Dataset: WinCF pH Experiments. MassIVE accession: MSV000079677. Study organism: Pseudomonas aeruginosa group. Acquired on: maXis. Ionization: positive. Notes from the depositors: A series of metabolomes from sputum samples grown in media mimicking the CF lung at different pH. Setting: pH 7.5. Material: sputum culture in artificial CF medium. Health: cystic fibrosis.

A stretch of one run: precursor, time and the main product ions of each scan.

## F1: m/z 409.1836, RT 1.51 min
126.1297(12)
142.0697(13)
143.0831(9)
146.0603(25)
151.9937(12)
170.0593(8)
173.0847(11)
186.0789(11)
188.0709(100)
189.0731(29)
189.1145(9)
203.0516(13)
205.0990(9)
222.9440(12)
262.0339(11)
276.9679(12)
307.8858(9)
345.9960(10)

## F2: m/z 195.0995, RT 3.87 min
107.0502(52)
109.9623(70)
115.0292(45)
117.0720(50)
131.0022(47)
132.8240(58)
133.0670(66)
134.0594(44)
146.8982(45)
150.0955(56)
156.1137(52)
169.0757(100)
169.1118(50)
170.0722(65)
172.9565(56)
178.0333(46)
179.0558(53)
179.1090(75)

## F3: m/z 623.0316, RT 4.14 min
171.0614(11)
187.1133(11)
264.2783(9)
351.9623(14)
393.9723(12)
413.9813(10)
415.9800(13)
476.0219(13)
477.9883(22)
500.2089(10)
540.0081(62)
540.1140(9)
546.6564(9)
558.0150(19)
602.0278(13)
619.5850(10)
621.2238(9)
623.0344(100)

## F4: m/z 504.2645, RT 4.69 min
111.0814(14)
115.8408(14)
120.0828(18)
187.0671(16)
187.1134(12)
295.1775(16)
423.2156(15)
449.1754(14)
458.2704(14)
476.2775(16)
486.2545(12)
488.2948(14)
489.2968(11)
489.3452(14)
502.2823(9)
502.4495(11)
502.4828(15)
504.2627(100)

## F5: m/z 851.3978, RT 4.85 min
136.0645(14)
191.0684(14)
208.9685(12)
302.1473(14)
304.2343(12)
317.9451(15)
423.1910(15)
437.1926(100)
438.1479(12)
438.2046(32)
442.9751(11)
484.9009(12)
508.7176(12)
533.9547(12)
551.1312(18)
592.3849(14)
627.0032(11)
709.0521(12)

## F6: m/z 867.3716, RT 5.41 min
307.2304(8)
356.1560(7)
423.1747(14)
435.1782(8)
437.1907(27)
438.2001(11)
447.8499(8)
450.6895(9)
452.5017(8)
453.1676(100)
454.1682(23)
455.1749(14)
475.1503(9)
487.1930(8)
491.4713(10)
521.8932(8)
584.1603(8)
630.8468(8)

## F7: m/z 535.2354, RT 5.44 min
119.0850(16)
198.1195(12)
221.1019(12)
231.9808(19)
243.0899(12)
271.0226(13)
303.2301(18)
319.1933(34)
337.2039(100)
338.2080(39)
340.2046(12)
353.1886(24)
355.2165(13)
356.2189(20)
417.1627(31)
418.1618(12)
435.1774(17)
461.1303(13)

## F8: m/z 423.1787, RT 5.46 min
120.9929(13)
142.9387(100)
142.9810(14)
143.9381(11)
146.9850(16)
149.0163(12)
160.9482(13)
168.9905(13)
208.9514(10)
222.1405(11)
231.1112(14)
265.1385(10)
280.0597(12)
285.1824(12)
296.1141(9)
317.2688(10)
343.2177(9)
421.3328(15)

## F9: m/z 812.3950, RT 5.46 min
184.0725(11)
199.1645(7)
281.2482(15)
298.2698(22)
299.2726(11)
303.2286(100)
304.2297(16)
305.2374(7)
337.2082(10)
379.6582(7)
396.2892(8)
397.2849(8)
401.2907(7)
417.1615(49)
418.1599(9)
435.1741(26)
437.1923(49)
697.4035(8)

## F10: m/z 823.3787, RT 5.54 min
147.0669(10)
164.9349(8)
201.0173(9)
221.1579(9)
247.1396(10)
264.2716(9)
349.9449(8)
407.2735(8)
409.1740(22)
415.2103(8)
435.3025(10)
437.1927(100)
437.2586(12)
438.1943(56)
439.2009(16)
440.2048(9)
500.1773(8)
649.4796(8)

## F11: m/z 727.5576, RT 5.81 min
184.0687(11)
186.0733(6)
263.2417(6)
281.1383(6)
282.1457(7)
296.3405(11)
297.2505(7)
312.8898(6)
313.3579(100)
314.2943(6)
314.3597(24)
317.1764(6)
335.1964(6)
367.1442(6)
437.1945(27)
438.1917(6)
574.1194(6)
725.5122(7)

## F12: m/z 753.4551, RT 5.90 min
144.0668(5)
153.1255(4)
263.2450(5)
319.0022(5)
337.1097(5)
337.2359(6)
337.7670(4)
339.1877(4)
339.2498(93)
340.2559(11)
340.3034(4)
341.2598(4)
422.1734(4)
436.3377(4)
437.1923(100)
438.1963(16)
472.1479(4)
659.1655(5)

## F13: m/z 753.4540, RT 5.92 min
119.0829(7)
159.1862(7)
184.0770(15)
207.9956(8)
283.1216(9)
337.2349(15)
339.2494(74)
339.7646(9)
340.2542(16)
341.1804(8)
353.1239(10)
357.2484(8)
401.2945(7)
437.1912(100)
437.2609(11)
438.1943(47)
439.2000(12)
485.0674(7)

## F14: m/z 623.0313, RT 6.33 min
104.1091(13)
140.1381(14)
171.0976(16)
233.1855(15)
242.2865(30)
283.0177(18)
283.2217(13)
296.2540(14)
319.2214(18)
321.2426(16)
353.2843(15)
393.9763(22)
399.2898(13)
463.2237(15)
475.2139(24)
477.9873(33)
540.0105(50)
623.0345(100)

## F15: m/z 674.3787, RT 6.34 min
177.1121(28)
184.0747(55)
242.2785(45)
264.2717(27)
314.3403(29)
316.1067(27)
319.0556(28)
381.2584(100)
381.3058(27)
382.2672(77)
383.2646(27)
443.2179(27)
485.2426(27)
503.2365(38)
527.3175(53)
544.3301(27)
603.8235(30)
674.3777(98)

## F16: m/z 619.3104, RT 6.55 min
98.9856(13)
135.0899(15)
166.0854(12)
232.8364(13)
272.7461(17)
319.2263(16)
321.2389(100)
322.2386(14)
323.8198(13)
339.2285(18)
341.3031(32)
342.3032(17)
477.9897(26)
483.4482(13)
540.0049(27)
552.9146(15)
558.0165(14)
619.3109(93)

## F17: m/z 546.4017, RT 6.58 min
133.0852(32)
147.0812(17)
151.0857(15)
166.0915(15)
177.1589(14)
184.0724(100)
214.9644(15)
231.0625(18)
241.9566(16)
247.2045(36)
265.1478(16)
279.2249(15)
291.2304(34)
317.2081(27)
321.2514(29)
351.0572(15)
354.1402(17)
481.1435(15)

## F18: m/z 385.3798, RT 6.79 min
114.0548(5)
114.0951(5)
146.1065(5)
147.1174(4)
158.1792(5)
195.0980(5)
209.0258(7)
267.2688(8)
282.2824(7)
283.2618(4)
323.9988(6)
324.3260(100)
324.4032(5)
325.3292(41)
326.3262(4)
327.0867(5)
336.3544(5)
357.2255(5)

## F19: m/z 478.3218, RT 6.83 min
95.0875(7)
98.9838(6)
103.0592(6)
144.0357(6)
164.9221(6)
192.0863(5)
242.2846(7)
249.1643(7)
252.1445(9)
270.3258(6)
273.0419(5)
289.1840(6)
310.3109(6)
330.1028(5)
341.3042(29)
357.0905(5)
420.2030(7)
478.3222(100)

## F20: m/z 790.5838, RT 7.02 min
125.1514(4)
133.0865(10)
133.1104(5)
134.0828(5)
177.1104(15)
178.1163(9)
181.9397(5)
184.0316(5)
184.0733(100)
185.0758(12)
219.1256(5)
232.0939(4)
265.1634(12)
271.2741(7)
291.0830(4)
787.6131(5)
787.6215(4)
788.5999(5)

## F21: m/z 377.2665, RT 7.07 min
107.0872(65)
119.0807(49)
124.0820(55)
127.0690(51)
141.0905(84)
145.1184(100)
151.0296(56)
172.9487(57)
182.0759(68)
199.0634(58)
214.0854(51)
216.0793(74)
228.0690(62)
228.9164(68)
264.2647(57)
343.2211(52)
362.3572(61)
375.0783(69)

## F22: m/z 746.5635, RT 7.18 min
46.0216(5)
104.1051(4)
133.0847(21)
133.1099(5)
139.1423(4)
177.1139(20)
183.2106(8)
184.0738(100)
219.1305(5)
221.1365(10)
271.2632(6)
272.2969(4)
315.2899(9)
316.3027(4)
340.2961(5)
467.3615(4)
603.5407(9)
604.5482(5)

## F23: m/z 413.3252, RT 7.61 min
61.0407(13)
100.0943(10)
113.0530(10)
121.1043(9)
124.0333(8)
133.1014(9)
153.0539(9)
169.1066(13)
184.0694(10)
222.1967(10)
261.1529(9)
298.2727(9)
307.2094(10)
326.3109(10)
337.2119(9)
409.8730(10)
410.4325(9)
413.3244(100)

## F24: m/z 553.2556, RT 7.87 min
101.0631(3)
111.0834(3)
119.0843(7)
120.0875(5)
121.0925(3)
163.1451(3)
183.2119(3)
211.0944(3)
212.1528(4)
221.1460(3)
251.0473(3)
256.1117(3)
362.3496(3)
409.3712(4)
411.3874(3)
411.8633(3)
419.1800(12)
553.2552(100)

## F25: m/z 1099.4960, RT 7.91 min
182.0769(6)
337.2598(6)
367.4495(6)
553.2690(8)
569.2313(100)
569.3395(6)
570.2297(38)
571.2388(27)
571.3137(6)
572.2161(6)
648.4169(6)
700.3149(6)
725.5507(5)
759.0879(6)
762.1523(9)
804.5693(7)
826.6513(6)
965.7238(5)

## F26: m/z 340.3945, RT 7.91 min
95.0915(9)
97.0691(8)
98.9839(8)
129.9965(9)
137.9469(13)
147.0767(10)
153.0617(8)
171.0797(9)
175.1543(9)
184.0814(9)
197.1109(13)
200.0689(10)
201.0626(10)
226.0625(11)
240.2318(10)
249.2243(9)
338.2754(9)
340.3940(100)

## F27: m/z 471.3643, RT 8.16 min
120.0674(14)
122.0664(15)
131.1455(20)
136.0945(12)
140.1522(12)
148.0906(12)
157.1658(16)
164.9220(12)
200.0613(14)
219.0609(14)
231.1380(12)
259.2865(14)
266.1410(12)
412.1898(13)
432.3997(12)
438.4180(12)
469.3009(15)
471.3659(100)

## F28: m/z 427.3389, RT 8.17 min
105.0828(12)
119.0871(10)
121.1040(19)
134.0945(18)
139.1117(11)
140.0745(10)
142.9498(15)
148.1116(18)
166.1267(18)
176.1156(10)
194.1201(13)
222.1067(14)
223.1113(11)
305.2577(10)
329.2904(13)
397.2071(11)
410.3435(12)
427.3390(100)

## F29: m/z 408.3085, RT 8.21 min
108.0413(28)
122.0249(16)
127.0220(13)
136.0740(29)
140.0701(28)
143.0879(13)
150.0877(29)
164.1030(20)
164.1497(13)
175.1121(13)
178.1201(63)
192.1364(15)
194.1184(15)
206.1822(15)
250.1774(100)
251.1850(28)
253.2159(19)
266.1751(19)

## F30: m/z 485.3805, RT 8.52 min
111.0875(8)
123.1184(9)
149.0258(7)
164.9321(9)
166.0931(7)
174.1478(10)
207.1362(7)
208.8936(7)
210.1192(8)
212.1584(8)
214.0852(7)
268.2966(9)
277.0304(7)
297.2674(10)
298.3068(8)
377.1982(7)
440.3637(7)
485.3820(100)

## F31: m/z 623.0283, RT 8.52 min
140.0063(26)
142.9451(28)
144.0640(28)
184.0739(42)
187.0778(28)
204.0876(38)
211.0839(34)
264.2688(86)
265.2448(30)
277.1727(29)
332.2222(26)
340.0941(31)
354.9486(28)
490.3608(30)
494.4761(27)
518.4923(38)
540.0023(50)
623.0306(100)

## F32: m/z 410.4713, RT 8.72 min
107.0490(12)
123.1164(12)
133.1014(13)
137.0657(11)
137.1332(11)
149.0624(11)
158.1470(14)
167.0734(10)
171.1134(9)
184.0765(14)
193.0795(16)
199.0158(11)
214.2513(13)
247.2417(11)
265.2744(10)
367.6627(10)
377.4537(12)
410.4712(100)

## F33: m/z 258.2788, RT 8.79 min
78.0474(7)
91.8934(8)
104.0463(6)
116.8700(8)
118.0700(6)
119.0764(6)
146.0587(7)
147.0714(14)
159.0456(7)
175.0632(100)
175.0967(7)
176.0673(14)
187.0835(8)
188.0699(25)
189.0743(12)
189.1172(6)
190.0861(7)
200.0744(7)

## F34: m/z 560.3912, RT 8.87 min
120.8441(18)
139.8324(17)
148.0882(14)
161.0672(15)
177.1166(17)
179.0693(15)
197.0810(42)
198.0857(15)
207.1305(15)
219.1227(15)
223.1753(16)
236.1247(25)
254.1321(19)
313.1710(14)
427.4334(15)
446.2526(19)
558.3744(44)
560.3890(100)

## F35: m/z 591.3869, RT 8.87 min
122.0730(9)
124.1063(15)
153.1155(9)
161.1305(10)
166.1162(9)
212.0947(9)
214.1114(9)
221.0395(9)
245.0926(9)
245.9398(10)
295.7238(10)
312.3203(9)
319.2505(13)
405.1818(9)
479.2535(18)
503.2088(9)
529.3298(9)
591.3862(100)

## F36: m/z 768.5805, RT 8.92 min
120.9682(8)
138.0634(6)
164.0088(15)
184.0731(100)
185.0834(8)
375.3229(7)
377.1560(7)
378.3401(8)
495.2928(7)
624.4857(7)
625.4999(7)
625.6151(8)
627.5344(9)
629.5464(8)
685.2515(8)
709.4911(8)
723.5104(8)
766.5319(8)

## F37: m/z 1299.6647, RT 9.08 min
366.1393(10)
528.3289(8)
592.6023(9)
638.3823(9)
675.5192(100)
676.1189(8)
676.2998(10)
676.5149(36)
678.4808(10)
678.5409(8)
679.3620(51)
680.3719(16)
680.5047(8)
681.3472(8)
681.3801(11)
744.4587(8)
1128.6720(9)
1166.5410(10)

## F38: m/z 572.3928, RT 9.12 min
133.0876(16)
179.1277(12)
192.0203(12)
202.1239(22)
220.1305(13)
230.1168(22)
248.1265(21)
249.1266(15)
250.1286(11)
266.1395(33)
348.1413(19)
360.2453(11)
369.3534(15)
460.2614(18)
461.2949(22)
512.3688(18)
513.3814(15)
572.3931(100)

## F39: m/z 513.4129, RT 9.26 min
123.0788(8)
124.1197(8)
159.0932(10)
204.1889(7)
210.1511(7)
215.1322(7)
240.0929(8)
261.1754(7)
282.3160(7)
284.2967(11)
286.3109(13)
287.3103(8)
357.2408(7)
426.2961(7)
492.5955(8)
510.5608(42)
511.5687(44)
513.4141(100)

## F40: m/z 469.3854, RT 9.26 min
135.1224(6)
197.2335(5)
215.1075(5)
240.2706(7)
245.2717(4)
255.2879(5)
270.2396(6)
295.0886(5)
296.1515(6)
322.3478(13)
323.3406(5)
326.3085(20)
333.3974(5)
395.3714(5)
451.4408(5)
466.5368(5)
467.3458(5)
469.3874(100)

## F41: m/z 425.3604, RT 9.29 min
109.1269(15)
134.9999(11)
135.1154(11)
147.0451(13)
151.1150(19)
174.0350(14)
177.1629(11)
183.1322(11)
184.0748(24)
185.1335(11)
241.1904(12)
280.2622(11)
307.2892(11)
324.3308(15)
366.1848(13)
378.3496(11)
417.2050(12)
425.3593(100)

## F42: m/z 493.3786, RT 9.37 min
152.1064(11)
185.0391(12)
201.0934(12)
213.9488(11)
215.0842(11)
251.1545(11)
268.3130(12)
271.2516(11)
342.8677(11)
405.3235(78)
406.3312(44)
433.3179(100)
434.3207(49)
435.3221(13)
451.3309(95)
452.1719(12)
452.3300(34)
493.3777(32)

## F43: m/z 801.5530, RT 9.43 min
90.0996(1)
125.0019(2)
162.9599(2)
183.1485(1)
184.0730(39)
185.0789(2)
194.0529(1)
203.1535(1)
219.1365(2)
219.1748(100)
220.1777(16)
264.2690(3)
292.1255(2)
590.5848(1)
602.5870(3)
620.5934(1)
621.6079(2)
782.6506(2)

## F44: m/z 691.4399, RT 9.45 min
170.1605(13)
184.0723(43)
241.1569(12)
250.9342(13)
251.0865(32)
252.0966(29)
265.2616(16)
269.1004(33)
270.1072(13)
277.0971(13)
282.2830(13)
308.1535(14)
549.4874(100)
550.4915(33)
631.4435(16)
688.4717(41)
689.4708(19)
691.4359(82)

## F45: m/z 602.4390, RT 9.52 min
105.0359(7)
179.0723(7)
197.0729(7)
207.0657(25)
207.1003(6)
208.0658(9)
225.0750(100)
226.0789(12)
237.1081(7)
243.0810(6)
281.1396(15)
381.1514(7)
387.3374(6)
433.2498(6)
493.2742(7)
545.3851(7)
546.3775(7)
602.4385(30)

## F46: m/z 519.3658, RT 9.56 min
112.0873(8)
120.0830(7)
137.0286(7)
165.1573(7)
269.7090(6)
271.2782(7)
277.1122(6)
291.2612(7)
295.1129(11)
309.1326(6)
321.2932(8)
348.3594(7)
407.2409(51)
408.2430(16)
504.5270(7)
517.3816(7)
517.4296(9)
519.3655(100)

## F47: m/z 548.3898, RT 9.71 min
136.0646(8)
241.0766(8)
243.0931(7)
251.0502(8)
270.3159(11)
276.0789(8)
282.2788(9)
283.2809(10)
307.1120(26)
313.7346(9)
363.1730(100)
364.1744(27)
419.2330(54)
420.2393(16)
475.2991(9)
492.5622(7)
534.5662(9)
546.4030(7)

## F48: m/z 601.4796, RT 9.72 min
127.0737(9)
149.0941(9)
177.1118(8)
180.0763(8)
184.0726(9)
264.2696(8)
270.1335(8)
282.3166(8)
321.2394(58)
321.3055(10)
322.2405(22)
352.3666(8)
425.2838(8)
426.3216(9)
459.4037(10)
491.4367(8)
555.4295(8)
601.4826(100)

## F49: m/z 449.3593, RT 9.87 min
115.0806(45)
133.0993(42)
136.0856(44)
141.1639(46)
148.9704(46)
149.0224(46)
153.0987(49)
187.1626(38)
191.0990(52)
209.1155(40)
243.1584(54)
251.0825(38)
253.0897(46)
343.2586(40)
385.0925(39)
389.3795(48)
447.2807(100)
447.3783(47)

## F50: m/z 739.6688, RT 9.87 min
111.1172(6)
164.0079(13)
184.0745(30)
185.0780(10)
258.1477(11)
260.1662(100)
261.1683(18)
262.1777(8)
278.1192(7)
311.2985(15)
403.3365(6)
466.5346(8)
467.5644(7)
481.4957(9)
537.5213(7)
569.5291(6)
597.4781(7)
695.4669(7)

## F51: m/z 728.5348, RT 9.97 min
207.1026(37)
239.1397(22)
246.1518(31)
255.0841(23)
260.1693(21)
279.0852(78)
297.0954(97)
298.1024(27)
336.1409(22)
339.2941(48)
353.1613(100)
354.1591(44)
392.2208(24)
410.2242(24)
466.5358(36)
467.5361(56)
468.5453(22)
502.4837(29)

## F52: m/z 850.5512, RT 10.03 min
130.0824(11)
177.1141(10)
178.1234(10)
184.0877(12)
297.2368(12)
368.3909(14)
420.8674(10)
466.5335(100)
467.5385(57)
468.5427(10)
469.5412(12)
480.5092(19)
482.5182(10)
524.5892(11)
603.4569(10)
780.5451(11)
782.5569(17)
783.5740(16)

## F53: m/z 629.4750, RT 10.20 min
112.0891(14)
120.0892(13)
169.1918(12)
171.1417(18)
177.1166(12)
179.1408(15)
207.0562(14)
259.2833(12)
283.2652(22)
293.0773(12)
295.2216(12)
315.2922(13)
329.1534(13)
373.2498(14)
429.3157(15)
445.4129(13)
573.5001(12)
629.4756(100)

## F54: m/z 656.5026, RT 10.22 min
112.1485(4)
117.0915(6)
133.0878(4)
137.0588(5)
165.1675(4)
197.0835(7)
207.0663(10)
225.0764(100)
226.0803(15)
244.0952(4)
260.1607(14)
270.2772(4)
272.2578(4)
317.2123(5)
319.2292(4)
355.2108(6)
375.2559(5)
422.4353(5)

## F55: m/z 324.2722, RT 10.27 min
98.0094(6)
99.0156(11)
100.0070(7)
109.0877(7)
112.0233(10)
113.1018(5)
123.0900(6)
127.0692(6)
154.0963(6)
160.0877(5)
161.1357(5)
168.0848(6)
174.0984(6)
178.0573(6)
221.1197(6)
308.1058(6)
322.3200(6)
324.2719(100)

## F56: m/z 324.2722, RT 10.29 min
99.0118(19)
101.0111(9)
109.1020(14)
140.0557(10)
154.0688(15)
158.9626(10)
162.0677(12)
181.1630(10)
186.2196(10)
191.0599(11)
215.1334(12)
217.0034(12)
224.1443(14)
235.9648(10)
249.0919(11)
286.3512(13)
322.3263(12)
324.2729(100)

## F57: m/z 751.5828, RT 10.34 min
120.9666(9)
180.1320(8)
228.1411(8)
246.1449(11)
269.1115(9)
284.2692(12)
292.1526(8)
293.1967(9)
302.1402(19)
320.1492(100)
321.1538(17)
338.1650(27)
450.2899(12)
482.5273(13)
483.5301(18)
644.4792(9)
748.5198(14)
749.5312(9)

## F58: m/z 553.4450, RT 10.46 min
109.0685(20)
181.0487(93)
182.0507(21)
254.2829(20)
255.2315(18)
262.1434(13)
268.2962(45)
284.2988(17)
296.3339(25)
410.4368(23)
492.5519(100)
493.5575(53)
494.5429(16)
534.5575(14)
550.5950(16)
550.6258(30)
551.3462(16)
551.6284(54)

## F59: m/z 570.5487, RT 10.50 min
121.0656(11)
124.0873(44)
125.1366(11)
177.1230(12)
181.0521(38)
243.9450(13)
259.1056(13)
282.2763(17)
300.2917(16)
301.2935(12)
311.2949(100)
311.3333(15)
312.2988(23)
337.3560(12)
403.2481(11)
531.5349(11)
543.0488(11)
568.5627(13)

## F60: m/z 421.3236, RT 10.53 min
96.1142(15)
124.0843(21)
144.1200(15)
147.1183(12)
164.0307(11)
169.0760(13)
216.9300(10)
299.0885(17)
315.1741(10)
317.2136(12)
323.1569(15)
329.2600(17)
361.2098(13)
406.9667(13)
417.7803(13)
419.2239(13)
419.3968(13)
421.3217(100)

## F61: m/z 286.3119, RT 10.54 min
97.0999(8)
100.0750(9)
133.1021(10)
146.0612(28)
147.0707(15)
159.1041(10)
160.0734(9)
162.0539(9)
174.0603(18)
175.0648(100)
176.0696(14)
186.0566(78)
187.0619(15)
188.0720(38)
189.0799(10)
200.0760(8)
201.0797(10)
204.1202(8)

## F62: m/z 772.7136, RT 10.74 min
175.0723(7)
184.0763(9)
260.1686(6)
284.0417(6)
293.2405(6)
313.2723(9)
337.2705(7)
355.2258(6)
363.2542(8)
491.9599(7)
494.5650(100)
495.5709(31)
496.5722(25)
510.5563(10)
576.5031(8)
628.5272(12)
769.6643(17)
770.6718(6)

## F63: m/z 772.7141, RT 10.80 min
137.0981(5)
148.9797(5)
158.9677(6)
184.0726(5)
260.1607(5)
313.2726(7)
316.2882(5)
345.2971(6)
367.8756(6)
482.5179(14)
494.5652(100)
495.5718(24)
495.6522(5)
496.5744(5)
538.5986(5)
598.3645(6)
628.5413(6)
769.7010(6)

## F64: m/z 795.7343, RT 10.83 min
150.0956(7)
164.0071(6)
177.1301(6)
184.0777(7)
187.1162(6)
208.1362(6)
258.1507(7)
259.1397(6)
260.1643(100)
261.1690(26)
282.2528(6)
282.2829(6)
319.2155(6)
343.2066(6)
494.5612(20)
495.5674(28)
525.5645(6)
536.5755(13)

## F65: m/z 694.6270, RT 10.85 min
65.0684(12)
133.0948(13)
137.0567(11)
177.1058(10)
215.1809(12)
228.1056(13)
246.0466(11)
295.1747(10)
296.3438(11)
327.1980(14)
467.5303(10)
494.5660(25)
495.5773(11)
525.4104(13)
538.5947(12)
676.1727(11)
692.5041(12)
694.6322(100)

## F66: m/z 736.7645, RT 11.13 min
161.1593(15)
165.0592(18)
184.1298(100)
205.2624(15)
235.0881(18)
418.3444(18)
541.4615(18)
552.5274(18)
554.5527(19)
575.6802(16)
597.6663(23)
598.6593(14)
607.5764(26)
619.7065(29)
663.6459(16)
664.6475(14)
665.7130(17)
734.7906(20)

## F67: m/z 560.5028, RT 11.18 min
164.1475(8)
175.1047(7)
193.0552(6)
252.1264(6)
258.1557(7)
283.2663(7)
293.2452(7)
294.9394(7)
300.1992(6)
305.2798(9)
335.2157(6)
376.1736(8)
514.4875(8)
515.3445(7)
539.4916(7)
540.5355(8)
558.5607(24)
560.5001(100)

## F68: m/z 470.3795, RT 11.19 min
69.9443(11)
117.0659(8)
137.0614(12)
150.9813(11)
166.0964(9)
200.2015(8)
249.0271(8)
253.1185(9)
268.2978(9)
276.1555(8)
302.1379(8)
373.2301(10)
395.8511(10)
429.3770(11)
453.3448(9)
468.4380(8)
468.5385(16)
470.3770(100)

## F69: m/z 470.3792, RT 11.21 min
130.1600(12)
139.1170(11)
149.1308(11)
180.1780(12)
187.0840(11)
187.1439(14)
210.0741(12)
215.1286(12)
260.1654(12)
275.1622(17)
282.3271(12)
325.9890(15)
345.3467(11)
357.2421(11)
389.3409(15)
402.7824(13)
467.5432(13)
470.3795(100)

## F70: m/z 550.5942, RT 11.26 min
111.0709(40)
121.1022(49)
125.1360(41)
227.9551(38)
253.2537(39)
282.2885(39)
288.1921(100)
331.2560(43)
383.9030(37)
475.0939(37)
492.5519(54)
493.5462(65)
494.5961(46)
510.5565(50)
511.5798(91)
532.5519(51)
547.4742(37)
550.5895(84)

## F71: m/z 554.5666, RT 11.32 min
107.0479(15)
190.9993(13)
208.8934(14)
264.2669(19)
278.2887(13)
282.3123(17)
288.1954(100)
494.5717(16)
510.5555(19)
511.5767(17)
534.5658(24)
535.5439(15)
536.5685(18)
551.4702(19)
551.5800(16)
551.6298(15)
552.5723(23)
554.5649(62)

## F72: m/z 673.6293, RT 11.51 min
132.1033(16)
178.9733(16)
191.1342(16)
229.1689(15)
257.1529(16)
264.2694(24)
276.2206(16)
327.0940(16)
340.2885(17)
369.3030(15)
511.5739(15)
603.5381(24)
604.5289(32)
613.5229(16)
671.4766(20)
671.5292(19)
671.5963(22)
673.6230(100)

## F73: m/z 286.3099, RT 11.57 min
61.8898(15)
93.0724(16)
96.0509(18)
130.8539(13)
132.0784(14)
144.9790(14)
146.0587(23)
166.1669(15)
174.0527(31)
175.0622(100)
186.0546(58)
188.0733(35)
189.0751(16)
237.9193(15)
243.1167(15)
244.0566(18)
244.1343(15)
268.1754(14)

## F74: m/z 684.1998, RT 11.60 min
222.0803(23)
225.0437(50)
239.0947(36)
241.0951(22)
299.0575(28)
315.1007(23)
341.0134(37)
355.0692(39)
356.0706(22)
359.0263(78)
360.0263(47)
361.0260(20)
418.9977(23)
429.0891(51)
430.1005(36)
431.0836(20)
615.4973(100)
616.4958(27)
